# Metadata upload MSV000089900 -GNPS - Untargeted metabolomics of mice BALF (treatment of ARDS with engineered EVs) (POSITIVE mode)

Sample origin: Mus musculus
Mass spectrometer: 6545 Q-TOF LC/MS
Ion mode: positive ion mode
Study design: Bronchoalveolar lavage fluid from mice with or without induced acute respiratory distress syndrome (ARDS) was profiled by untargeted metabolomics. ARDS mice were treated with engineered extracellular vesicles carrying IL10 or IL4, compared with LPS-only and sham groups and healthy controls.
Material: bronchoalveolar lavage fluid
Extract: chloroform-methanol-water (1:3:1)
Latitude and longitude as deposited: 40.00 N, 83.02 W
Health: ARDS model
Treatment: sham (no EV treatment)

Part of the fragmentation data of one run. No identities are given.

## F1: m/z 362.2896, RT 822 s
mass | norm. int.
362.289 | 100
282.260 | 64
300.272 | 17
318.283 | 8
71.086 | 6
114.068 | 5
256.260 | 4
294.863 | 4
262.900 | 3
301.270 | 3
327.000 | 3
265.926 | 2
274.272 | 2
293.944 | 2
283.272 | 2
324.946 | 2
257.228 | 2
344.280 | 2

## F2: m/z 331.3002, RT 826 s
mass | norm. int.
331.300 | 100
299.117 | 12
315.984 | 6
296.917 | 5
315.103 | 4
313.141 | 3
193.048 | 3
299.195 | 3
298.950 | 3
300.120 | 3
262.929 | 2
313.244 | 2
253.109 | 1
267.130 | 1
122.840 | 1
266.875 | 1
268.912 | 1
220.887 | 1
54.925 | 1
315.143 | 1

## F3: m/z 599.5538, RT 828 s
mass | norm. int.
282.259 | 100
599.554 | 61
326.287 | 50
300.287 | 11
283.264 | 6
133.086 | 5
146.093 | 5
567.114 | 4
318.297 | 4
327.288 | 3
135.099 | 3
281.265 | 3
325.291 | 3
114.071 | 3
87.041 | 2
581.174 | 2
581.249 | 2
425.248 | 2

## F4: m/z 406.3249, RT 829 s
mass | norm. int.
300.290 | 100
344.297 | 56
256.264 | 50
388.318 | 31
339.235 | 12
282.257 | 10
326.285 | 10
370.292 | 10
284.929 | 7
280.215 | 7
370.269 | 7
152.059 | 7
257.262 | 7
301.291 | 7
318.061 | 6
72.081 | 5
307.160 | 5
362.326 | 5
337.801 | 5
261.091 | 4
237.081 | 4
363.334 | 4
339.132 | 4
332.836 | 4
102.094 | 4
70.068 | 4
283.263 | 3
260.903 | 3
379.218 | 3
279.889 | 3
158.096 | 3
301.086 | 3
297.219 | 3
342.967 | 3
238.262 | 2
57.068 | 2

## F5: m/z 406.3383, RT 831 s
mass | norm. int.
300.290 | 100
256.264 | 45
344.310 | 39
388.318 | 16
166.087 | 9
280.972 | 8
132.102 | 7
318.298 | 7
102.088 | 6
301.290 | 5
109.102 | 5
362.326 | 4
324.962 | 4
239.146 | 4
282.259 | 4
338.925 | 3
352.148 | 3
388.990 | 3
105.072 | 3
221.077 | 2
80.049 | 2
317.200 | 2
326.287 | 2

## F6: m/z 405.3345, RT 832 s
mass | norm. int.
405.333 | 100
388.185 | 12
355.353 | 7
372.949 | 5
105.069 | 4
388.928 | 4
359.173 | 3
341.129 | 3
157.016 | 2
387.267 | 2
199.101 | 2
326.911 | 2
372.909 | 2
387.169 | 1
389.421 | 1
386.950 | 1
386.841 | 1
341.328 | 1
372.868 | 1
373.101 | 1
326.266 | 1

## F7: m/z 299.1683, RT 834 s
mass | norm. int.
121.100 | 100
93.069 | 100
234.953 | 97
222.041 | 79
165.071 | 71
253.100 | 70
161.094 | 59
57.068 | 58
155.108 | 54
239.127 | 52
220.885 | 52
85.064 | 51
188.880 | 48
253.080 | 39
175.145 | 38
281.262 | 34
71.049 | 31
210.983 | 31
236.822 | 25
266.962 | 21
239.010 | 17
234.737 | 4
121.158 | 4
253.158 | 3

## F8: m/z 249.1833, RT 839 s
mass | norm. int.
249.184 | 100
138.932 | 24
82.029 | 20
83.021 | 19
180.966 | 17
158.866 | 16
200.004 | 16
159.033 | 12
126.999 | 11
90.975 | 10
198.122 | 8
230.977 | 7
120.006 | 4
158.893 | 3
185.027 | 3
198.928 | 2
198.983 | 2

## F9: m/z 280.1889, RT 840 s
mass | norm. int.
240.042 | 100
280.191 | 91
248.914 | 69
244.102 | 56
64.976 | 52
248.947 | 52
184.870 | 47
204.038 | 44
248.082 | 42
192.074 | 41
216.952 | 40
230.886 | 28
177.073 | 25
114.089 | 24
184.988 | 22
82.947 | 22
84.959 | 19
90.975 | 15
231.160 | 15
215.234 | 14
262.904 | 12
238.095 | 12
176.980 | 10
114.108 | 6
262.139 | 5
248.980 | 5

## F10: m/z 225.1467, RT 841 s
mass | norm. int.
84.960 | 100
161.021 | 94
148.902 | 75
160.060 | 74
119.012 | 61
192.940 | 58
71.049 | 53
148.958 | 52
70.996 | 52
133.021 | 48
111.078 | 48
206.979 | 44
175.959 | 40
83.047 | 40
57.070 | 37
109.066 | 31
204.899 | 25
179.181 | 17
209.028 | 17
225.149 | 14
58.957 | 14
178.988 | 13
206.904 | 9
119.034 | 6
148.932 | 6
81.071 | 4
54.038 | 3
193.009 | 3
175.983 | 2
71.086 | 2

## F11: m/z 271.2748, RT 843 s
mass | norm. int.
271.274 | 100
238.918 | 7
252.961 | 6
238.972 | 5
239.056 | 4
253.184 | 3
238.944 | 3
255.188 | 3
240.233 | 2
206.930 | 2
206.954 | 1
239.115 | 1

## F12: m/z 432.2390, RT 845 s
mass | norm. int.
105.070 | 100
121.064 | 27
119.049 | 26
60.082 | 21
267.129 | 16
210.117 | 15
350.202 | 15
179.044 | 15
337.111 | 12
386.835 | 11
264.061 | 10
178.161 | 9
257.018 | 9
253.136 | 8
400.110 | 8
256.259 | 7
119.087 | 7
81.034 | 7
239.124 | 7
401.112 | 6
330.868 | 6
386.916 | 5
297.231 | 5
129.055 | 5
312.876 | 5
69.032 | 4
239.074 | 4
414.805 | 4
342.929 | 4
301.288 | 4
83.045 | 4
147.062 | 3
386.144 | 3
264.191 | 3
259.960 | 3
350.963 | 3

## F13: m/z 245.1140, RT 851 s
mass | norm. int.
245.114 | 100
145.960 | 39
71.047 | 27
71.083 | 22
228.079 | 19
142.977 | 18
84.957 | 18
226.907 | 14
228.195 | 13
161.059 | 12
198.979 | 12
213.023 | 10
183.014 | 9
196.947 | 9
151.923 | 7
197.032 | 6
123.009 | 6
194.960 | 6
178.064 | 5
59.069 | 4
108.086 | 4
146.017 | 3
71.101 | 3
143.002 | 2
178.081 | 1
88.863 | 1

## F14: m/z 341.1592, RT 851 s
mass | norm. int.
341.158 | 100
239.091 | 13
285.094 | 12
281.858 | 8
90.976 | 8
277.207 | 8
161.131 | 7
213.236 | 6
84.961 | 6
267.123 | 6
115.075 | 6
305.248 | 5
309.167 | 5
312.874 | 5
211.095 | 5
295.191 | 5
147.085 | 4
277.233 | 4
165.090 | 4
277.939 | 4
251.961 | 4
198.937 | 4
311.178 | 4
211.215 | 3
265.142 | 3
305.204 | 3
278.206 | 3
323.176 | 3
324.227 | 3
309.220 | 3
291.893 | 3
207.134 | 3
180.096 | 3
291.191 | 3
105.030 | 2
307.132 | 2

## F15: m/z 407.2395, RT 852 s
mass | norm. int.
407.240 | 100
287.196 | 17
123.041 | 12
319.186 | 12
134.102 | 11
247.091 | 10
182.052 | 10
293.130 | 10
291.999 | 10
267.116 | 10
389.199 | 10
352.135 | 9
155.069 | 9
215.123 | 9
330.895 | 9
259.950 | 8
293.181 | 8
343.855 | 7
389.224 | 7
388.858 | 7
308.223 | 7
212.237 | 7
309.340 | 7
261.144 | 7
303.228 | 7
93.068 | 6
293.917 | 6
343.176 | 6
239.109 | 6
325.065 | 6
375.298 | 6
343.908 | 6
174.962 | 6
345.159 | 6
375.935 | 5
348.910 | 5

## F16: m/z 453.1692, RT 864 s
mass | norm. int.
453.165 | 100
407.223 | 22
351.162 | 16
295.102 | 15
397.162 | 15
146.095 | 13
386.112 | 11
266.172 | 8
117.091 | 7
276.157 | 6
233.045 | 6
124.990 | 5
328.147 | 5
388.926 | 5
407.269 | 4
277.072 | 4
389.033 | 3
203.041 | 2
107.087 | 2
404.376 | 1
134.138 | 1
266.222 | 1
266.245 | 1
117.129 | 1
146.136 | 1
146.157 | 1
276.220 | 1

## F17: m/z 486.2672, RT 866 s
mass | norm. int.
119.086 | 100
441.209 | 27
133.084 | 16
166.092 | 14
120.089 | 12
210.118 | 10
408.228 | 10
442.211 | 9
319.186 | 8
454.231 | 8
146.092 | 7
289.162 | 7
192.111 | 7
207.069 | 7
427.200 | 6
113.005 | 6
177.115 | 6
221.140 | 6
266.155 | 6
265.116 | 6
73.083 | 5
265.071 | 4
133.063 | 4
425.253 | 4
352.112 | 4
390.098 | 4
231.172 | 4
87.043 | 4
395.838 | 3
448.347 | 3
189.129 | 3
362.793 | 3
352.163 | 3
431.261 | 3
218.032 | 3
441.062 | 2

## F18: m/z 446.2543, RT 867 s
mass | norm. int.
119.086 | 100
135.080 | 33
69.034 | 10
133.084 | 7
89.060 | 7
147.066 | 6
382.195 | 5
124.078 | 5
122.938 | 5
415.208 | 4
120.090 | 4
111.044 | 4
370.210 | 4
271.904 | 3
295.120 | 3
414.379 | 3
129.053 | 3
364.888 | 3
349.253 | 3
81.034 | 3
415.116 | 2
327.216 | 2
102.064 | 2
259.171 | 2
350.168 | 2
415.171 | 2

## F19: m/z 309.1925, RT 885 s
mass | norm. int.
221.139 | 100
279.822 | 65
265.165 | 64
102.069 | 52
133.083 | 46
133.095 | 39
199.123 | 29
265.836 | 27
287.175 | 24
115.038 | 21
243.173 | 21
223.153 | 20
89.060 | 17
277.174 | 15
280.178 | 14
177.115 | 9
155.096 | 8
265.278 | 6
277.012 | 6
274.055 | 6
133.118 | 4
275.277 | 4
291.922 | 4
279.882 | 4
261.110 | 3

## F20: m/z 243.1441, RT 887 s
mass | norm. int.
177.111 | 100
221.139 | 65
199.126 | 29
80.055 | 28
210.949 | 28
73.025 | 27
177.846 | 23
129.000 | 18
89.062 | 15
224.952 | 12
153.127 | 9
197.081 | 7
199.153 | 7
225.030 | 6
133.082 | 5
210.903 | 5
210.993 | 3
80.951 | 3
224.977 | 3
177.173 | 3

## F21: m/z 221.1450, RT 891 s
mass | norm. int.
133.088 | 100
89.059 | 68
177.114 | 58
102.068 | 53
57.068 | 19
151.075 | 19
124.079 | 12
189.025 | 6
170.200 | 3
102.122 | 2

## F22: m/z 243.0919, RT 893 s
mass | norm. int.
243.095 | 100
225.187 | 62
177.112 | 53
168.106 | 38
199.124 | 27
197.083 | 26
155.101 | 17
210.988 | 13
208.211 | 12
192.931 | 12
191.179 | 7
85.062 | 7
102.074 | 6
168.130 | 6
210.947 | 6
190.061 | 4
84.960 | 4
222.001 | 3
89.057 | 3
177.181 | 2
168.165 | 2
220.080 | 2
199.196 | 2
174.847 | 1
192.999 | 1

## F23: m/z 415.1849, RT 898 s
mass | norm. int.
383.155 | 100
281.134 | 31
379.032 | 30
383.124 | 20
383.656 | 20
327.193 | 17
351.125 | 16
369.083 | 14
398.000 | 12
401.167 | 12
369.112 | 12
336.868 | 11
188.175 | 10
397.871 | 9
383.302 | 8
383.247 | 8
281.822 | 8
344.957 | 8
376.177 | 8
313.163 | 7
119.083 | 6
358.150 | 6
366.985 | 6
277.343 | 6
254.970 | 5
389.938 | 4
398.167 | 4
384.847 | 3
401.944 | 3
372.714 | 3
139.098 | 3
382.901 | 2

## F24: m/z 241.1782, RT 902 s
mass | norm. int.
81.031 | 100
109.100 | 19
153.088 | 11
109.065 | 8
135.113 | 7
110.069 | 7
152.059 | 6
111.116 | 6
95.085 | 5
125.094 | 5
67.056 | 3
121.102 | 2
73.063 | 2
81.063 | 2

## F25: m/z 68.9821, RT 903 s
mass | norm. int.
68.982 | 100
68.049 | 31
69.011 | 4

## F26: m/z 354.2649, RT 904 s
mass | norm. int.
354.267 | 100
305.018 | 15
338.676 | 3
253.139 | 3
304.003 | 3
135.077 | 2
306.013 | 2
323.113 | 2
337.238 | 2
319.224 | 1
308.878 | 1
323.007 | 1
336.252 | 1
322.217 | 1
337.165 | 1
321.940 | 1
266.035 | 1
141.018 | 1
287.684 | 1
290.866 | 1
60.078 | 1
322.882 | 1

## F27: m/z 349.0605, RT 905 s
mass | norm. int.
84.960 | 100
149.077 | 58
317.165 | 54
331.172 | 50
349.059 | 50
280.935 | 50
252.944 | 46
261.082 | 45
213.088 | 39
317.207 | 38
303.010 | 38
81.068 | 36
57.072 | 35
215.138 | 33
314.271 | 27
347.138 | 19
313.222 | 18
163.148 | 16
287.937 | 15
252.976 | 8
313.239 | 8
287.199 | 8
331.209 | 7
241.064 | 7
284.888 | 6
174.208 | 4
318.774 | 3
261.138 | 3

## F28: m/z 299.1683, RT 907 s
mass | norm. int.
211.086 | 100
183.093 | 46
253.135 | 32
125.060 | 8
127.110 | 7
198.141 | 5
214.918 | 4
193.075 | 3
263.198 | 3
92.046 | 2
216.936 | 2

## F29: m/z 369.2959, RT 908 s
mass | norm. int.
369.297 | 100
337.194 | 7
257.150 | 4
313.114 | 3
304.888 | 3
320.036 | 3
321.031 | 2
351.140 | 2
353.113 | 2
323.142 | 2
337.253 | 2
337.151 | 1
337.232 | 1
326.269 | 1
191.143 | 1
350.915 | 1
310.909 | 1
324.045 | 1
135.078 | 1
60.078 | 1
300.091 | 1
274.911 | 1
169.149 | 1
367.279 | 1
171.021 | 1

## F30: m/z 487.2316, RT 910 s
mass | norm. int.
487.230 | 100
459.711 | 3
394.855 | 3
471.810 | 2
467.300 | 2
235.095 | 2
235.166 | 2
405.289 | 2
427.101 | 2
450.883 | 1
214.250 | 1
407.274 | 1
455.120 | 1
455.194 | 1
363.808 | 1
484.883 | 1
468.871 | 1

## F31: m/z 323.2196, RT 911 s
mass | norm. int.
323.218 | 100
307.244 | 25
291.193 | 10
290.915 | 6
290.887 | 5
307.138 | 4
291.003 | 4
291.936 | 3
291.103 | 3
111.998 | 3
297.895 | 2
291.163 | 2
195.103 | 2
247.008 | 2
306.273 | 2
313.867 | 2
195.118 | 2
287.164 | 2
288.167 | 1
87.981 | 1
263.139 | 1
259.748 | 1
291.707 | 1
313.030 | 1
291.740 | 1
259.020 | 1

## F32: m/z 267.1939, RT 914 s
mass | norm. int.
267.192 | 100
190.053 | 8
249.145 | 6
210.083 | 4
98.980 | 2
181.014 | 2
85.063 | 2
244.099 | 1
234.985 | 1
221.126 | 1
249.952 | 1
223.171 | 1
264.920 | 1

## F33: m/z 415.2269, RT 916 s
mass | norm. int.
295.194 | 100
351.132 | 42
119.085 | 30
369.229 | 6
133.067 | 5
339.219 | 4
383.154 | 4
241.071 | 3
357.150 | 3
120.091 | 3
387.176 | 3
333.954 | 3
397.333 | 2
158.993 | 2
352.130 | 2

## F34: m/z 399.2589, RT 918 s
mass | norm. int.
161.031 | 100
335.151 | 24
399.260 | 17
143.017 | 15
279.219 | 15
313.272 | 7
211.146 | 7
381.248 | 7
100.990 | 6
381.327 | 6
77.005 | 6
349.199 | 5
252.954 | 5
145.035 | 5
314.958 | 5
367.176 | 5
367.102 | 5
140.115 | 5
367.249 | 5
177.162 | 5
350.969 | 4
332.951 | 4
158.035 | 4
360.689 | 4
304.072 | 3
344.114 | 3
318.941 | 3
162.027 | 3
211.040 | 3
125.007 | 3
352.894 | 3
382.050 | 3
366.947 | 3
353.156 | 2
151.107 | 2
213.006 | 2

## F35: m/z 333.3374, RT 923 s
mass | norm. int.
333.336 | 100
91.054 | 14
241.273 | 13
240.269 | 6
92.058 | 5
58.065 | 4
59.067 | 1

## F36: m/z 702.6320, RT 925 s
mass | norm. int.
333.335 | 100
332.331 | 93
235.793 | 13
73.028 | 10
177.109 | 8
371.160 | 7
357.148 | 6
121.098 | 6
593.357 | 6
188.099 | 6
102.065 | 5
334.341 | 5
181.122 | 5
381.738 | 4
100.109 | 4
685.064 | 4
87.042 | 4
656.793 | 3
110.073 | 3
408.109 | 3
210.948 | 3
297.161 | 3
210.014 | 3
283.096 | 2
548.905 | 2
373.206 | 2

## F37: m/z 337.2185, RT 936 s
mass | norm. int.
125.100 | 100
203.141 | 98
254.866 | 91
137.094 | 87
145.103 | 83
319.185 | 76
191.012 | 57
195.029 | 55
148.088 | 48
306.166 | 47
185.098 | 43
115.078 | 41
159.111 | 40
291.226 | 37
196.975 | 37
273.142 | 37
305.169 | 37
133.103 | 36
152.948 | 36
79.051 | 34
294.916 | 34
319.397 | 29
221.117 | 27
319.221 | 27
281.223 | 26
309.201 | 24
241.191 | 24
293.208 | 23
97.101 | 20
220.135 | 18
80.956 | 15
266.921 | 14
205.159 | 14
236.929 | 14
185.911 | 13
125.134 | 8

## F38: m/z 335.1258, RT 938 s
mass | norm. int.
335.126 | 100
91.052 | 8
191.032 | 7
285.175 | 6
198.934 | 6
80.023 | 6
95.084 | 5
123.080 | 5
233.149 | 5
123.113 | 4
321.107 | 3
283.276 | 2
303.227 | 2
192.093 | 2
285.920 | 1
283.874 | 1

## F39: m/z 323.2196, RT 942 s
mass | norm. int.
323.219 | 100
291.193 | 10
290.927 | 5
258.882 | 3
291.098 | 2
279.155 | 2
290.847 | 2
259.113 | 2
307.143 | 2
259.021 | 1
291.930 | 1
123.079 | 1
304.888 | 1
278.124 | 1
305.280 | 1
291.234 | 1
291.058 | 1

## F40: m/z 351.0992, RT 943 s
mass | norm. int.
333.203 | 100
333.137 | 66
95.082 | 65
240.888 | 52
261.043 | 42
194.129 | 39
176.990 | 33
286.897 | 31
259.006 | 29
83.082 | 23
318.973 | 22
305.241 | 19
123.115 | 16
175.063 | 16
104.145 | 16
260.863 | 14
81.068 | 11
279.023 | 10
337.706 | 9
177.089 | 8
333.241 | 6
240.019 | 6
333.274 | 4
260.885 | 4
222.949 | 4
